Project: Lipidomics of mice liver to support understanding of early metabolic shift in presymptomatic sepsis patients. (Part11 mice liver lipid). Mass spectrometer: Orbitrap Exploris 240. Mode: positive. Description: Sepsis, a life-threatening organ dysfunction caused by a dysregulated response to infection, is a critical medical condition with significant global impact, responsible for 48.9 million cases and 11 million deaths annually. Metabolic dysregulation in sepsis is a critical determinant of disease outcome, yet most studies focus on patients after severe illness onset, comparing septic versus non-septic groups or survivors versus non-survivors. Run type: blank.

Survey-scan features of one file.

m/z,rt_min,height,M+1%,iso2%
1062.781,19.48,1.0e5,-,-
875.986,19.48,8.9e4,-,-
738.043,19.48,7.7e4,-,-
815.596,19.48,6.3e4,-,-
1048.802,19.48,6.0e4,-,-
799.251,19.48,5.4e4,-,-
832.607,19.49,7.1e4,-,-
1101.314,19.49,5.9e4,-,-
755.552,19.51,7.5e4,-,-
820.602,19.51,6.5e4,-,-
490.869,19.51,5.1e4,-,-
267.132,19.51,5.1e4,-,-
770.566,19.52,9.1e4,-,-
762.820,19.52,7.3e4,-,-
895.334,19.52,6.3e4,-,-
767.062,19.52,6.1e4,-,-
273.167,19.52,5.7e4,-,-
615.454,19.52,5.2e4,-,-
445.346,19.52,4.7e4,-,-
772.567,19.53,1.4e5,-,-
718.531,19.53,8.3e4,-,-
736.040,19.53,7.5e4,-,-
1008.731,19.53,6.8e4,-,-
584.358,19.53,5.4e4,-,-
779.906,19.53,5.4e4,-,-
233.913,19.53,4.9e4,-,-
726.532,19.54,9.3e4,63,-
952.578,19.54,8.6e4,-,-
972.389,19.54,6.4e4,-,-
1101.816,19.54,6.0e4,-,-
868.646,19.55,1.3e5,-,-
777.235,19.55,8.0e4,-,-
712.524,19.55,7.8e4,-,-
700.519,19.55,5.7e4,-,-
446.888,19.55,5.3e4,-,-
688.520,19.56,7.3e4,-,-
808.592,19.56,7.0e4,-,-
812.595,19.56,6.2e4,-,-
710.520,19.56,5.9e4,-,-
565.567,19.56,5.7e4,-,-
